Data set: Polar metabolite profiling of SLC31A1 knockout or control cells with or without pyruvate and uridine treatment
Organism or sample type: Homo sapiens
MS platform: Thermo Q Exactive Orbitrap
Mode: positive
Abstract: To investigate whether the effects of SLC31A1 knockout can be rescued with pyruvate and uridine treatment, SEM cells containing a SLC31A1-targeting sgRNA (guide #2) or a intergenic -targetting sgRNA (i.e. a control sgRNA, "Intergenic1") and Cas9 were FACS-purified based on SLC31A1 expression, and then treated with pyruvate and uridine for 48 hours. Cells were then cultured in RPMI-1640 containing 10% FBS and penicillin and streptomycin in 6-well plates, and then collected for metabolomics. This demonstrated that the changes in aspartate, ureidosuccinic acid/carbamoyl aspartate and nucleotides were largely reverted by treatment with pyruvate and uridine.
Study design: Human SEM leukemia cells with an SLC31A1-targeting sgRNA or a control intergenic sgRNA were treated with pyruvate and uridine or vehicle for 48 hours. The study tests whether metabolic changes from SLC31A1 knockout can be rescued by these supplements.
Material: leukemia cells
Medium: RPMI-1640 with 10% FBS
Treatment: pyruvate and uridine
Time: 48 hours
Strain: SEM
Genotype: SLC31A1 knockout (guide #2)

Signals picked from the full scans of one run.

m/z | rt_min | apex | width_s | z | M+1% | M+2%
532.131 | 11.69 | 6.6e4 | 26 | - | - | -
302.050 | 11.69 | 4.5e4 | 43 | - | - | -
332.974 | 11.69 | 4.4e4 | 14 | - | - | -
514.121 | 11.69 | 4.0e4 | 31 | - | - | -
312.092 | 11.72 | 2.2e5 | 17 | - | - | -
486.108 | 11.72 | 1.3e5 | 20 | - | - | -
183.029 | 11.72 | 9.7e4 | 20 | - | - | -
215.081 | 11.72 | 3.9e4 | 9 | - | - | -
384.076 | 11.74 | 3.0e5 | 17 | 1 | 15 | 15
830.671 | 11.74 | 5.1e4 | 18 | - | - | -
491.064 | 11.74 | 3.8e4 | 17 | - | - | -
397.097 | 11.74 | 3.5e4 | 15 | - | - | -
259.021 | 11.74 | 3.5e4 | 11 | - | - | -
498.109 | 11.74 | 3.1e4 | 34 | - | - | -
164.103 | 11.77 | 4.3e5 | 57 | - | - | -
547.973 | 11.77 | 1.7e5 | 15 | 1 | 23 | -
506.942 | 11.77 | 9.4e4 | 18 | 1 | 32 | -
389.032 | 11.77 | 9.1e4 | 29 | - | - | -
199.108 | 11.77 | 7.0e4 | 72 | - | - | -
516.119 | 11.77 | 6.5e4 | 91 | - | - | -
523.971 | 11.77 | 5.8e4 | 18 | - | - | -
994.303 | 11.77 | 5.1e4 | 23 | - | - | -
887.048 | 11.77 | 4.8e4 | 8 | - | - | -
280.066 | 11.77 | 4.2e4 | 12 | - | - | -
370.077 | 11.77 | 4.0e4 | 35 | - | - | -
988.309 | 11.77 | 4.0e4 | 9 | - | - | -
484.975 | 11.79 | 3.2e5 | 17 | 1 | 13 | -
466.012 | 11.79 | 3.0e5 | 18 | 1 | 13 | -
152.056 | 11.79 | 2.9e5 | 18 | - | - | -
502.002 | 11.79 | 2.7e5 | 17 | - | - | -
356.081 | 11.79 | 2.1e5 | 46 | - | - | -
507.026 | 11.79 | 1.1e5 | 17 | 1 | 29 | -
621.314 | 11.79 | 8.2e4 | 31 | - | - | -
266.134 | 11.79 | 4.8e4 | 81 | - | - | -
522.009 | 11.79 | 4.2e4 | 17 | - | - | -
372.033 | 11.79 | 3.6e4 | 14 | - | - | -
481.987 | 11.79 | 3.1e4 | 11 | - | - | -
828.587 | 11.82 | 1.5e5 | 28 | - | - | -
292.982 | 11.82 | 3.6e4 | 9 | - | - | -
506.959 | 11.82 | 3.4e4 | 35 | - | - | -
160.133 | 11.82 | 2.9e4 | 268 | - | - | -
709.786 | 11.84 | 3.1e5 | 28 | - | - | -
993.301 | 11.84 | 1.7e5 | 17 | - | - | -
370.096 | 11.84 | 1.1e5 | 17 | - | - | -
993.100 | 11.84 | 7.3e4 | 32 | - | - | -
310.008 | 11.84 | 6.3e4 | 12 | - | - | -
427.108 | 11.84 | 5.4e4 | 55 | - | - | -
243.026 | 11.84 | 5.0e4 | 18 | - | - | -
176.995 | 11.84 | 3.6e4 | 8 | - | - | -
205.155 | 11.84 | 3.0e4 | 12 | - | - | -
425.092 | 11.84 | 3.0e4 | 21 | - | - | -
305.060 | 11.84 | 2.9e4 | 6 | - | - | -
487.995 | 11.84 | 2.8e4 | 8 | - | - | -
297.056 | 11.87 | 4.2e5 | 17 | 1 | 17 | 11
710.359 | 11.87 | 2.0e5 | 26 | - | - | -
256.030 | 11.87 | 1.8e5 | 14 | - | - | -
315.067 | 11.87 | 1.6e5 | 15 | - | - | -
621.188 | 11.87 | 5.9e4 | 20 | 2 | 100 | -
240.142 | 11.87 | 3.7e4 | 69 | - | - | -
172.116 | 11.87 | 3.3e4 | 112 | - | - | -
301.066 | 11.87 | 3.3e4 | 23 | - | - | -
435.978 | 11.87 | 3.2e4 | 11 | - | - | -
407.029 | 11.87 | 2.9e4 | 6 | - | - | -
188.176 | 11.90 | 3.8e5 | 61 | - | - | -
710.216 | 11.90 | 3.2e5 | 32 | - | - | -
363.066 | 11.90 | 2.8e5 | 14 | - | - | -
827.918 | 11.90 | 2.4e5 | 23 | 3 | 113 | -
455.023 | 11.90 | 1.2e5 | 14 | 1 | 27 | -
215.016 | 11.90 | 1.2e5 | 12 | - | - | -
709.642 | 11.90 | 1.2e5 | 17 | 1 | 48 | -
710.502 | 11.90 | 1.1e5 | 23 | - | - | -
994.103 | 11.90 | 1.0e5 | 21 | - | - | -
160.076 | 11.90 | 9.7e4 | 80 | - | - | -
274.041 | 11.90 | 7.2e4 | 15 | - | - | -
352.086 | 11.90 | 6.7e4 | 38 | - | - | -
345.049 | 11.90 | 5.0e4 | 28 | - | - | -
236.998 | 11.90 | 4.3e4 | 17 | - | - | -
830.420 | 11.90 | 4.3e4 | 20 | - | - | -
828.920 | 11.90 | 4.3e4 | 15 | - | - | -
207.061 | 11.90 | 4.2e4 | 21 | - | - | -
823.758 | 11.90 | 4.1e4 | 21 | - | - | -
320.000 | 11.90 | 3.8e4 | 15 | - | - | -
304.023 | 11.90 | 3.8e4 | 14 | - | - | -
828.085 | 11.92 | 3.0e5 | 24 | - | - | -
317.048 | 11.92 | 2.1e5 | 32 | 1 | 14 | -
993.501 | 11.92 | 2.1e5 | 29 | - | - | -
828.419 | 11.92 | 1.9e5 | 28 | - | - | -
993.702 | 11.92 | 1.8e5 | 35 | - | - | -
262.050 | 11.92 | 1.7e5 | 77 | - | - | -
357.042 | 11.92 | 1.6e5 | 29 | - | - | -
827.751 | 11.92 | 9.2e4 | 21 | - | - | -
828.753 | 11.92 | 8.6e4 | 21 | - | - | -
398.994 | 11.92 | 8.6e4 | 18 | - | - | -
621.439 | 11.92 | 8.2e4 | 17 | - | - | -
375.052 | 11.92 | 5.6e4 | 37 | - | - | -
621.565 | 11.92 | 5.4e4 | 35 | - | - | -
507.054 | 11.92 | 5.2e4 | 24 | - | - | -
194.085 | 11.92 | 5.1e4 | 40 | - | - | -
264.071 | 11.92 | 4.4e4 | 17 | - | - | -
152.092 | 11.92 | 4.3e4 | 20 | - | - | -
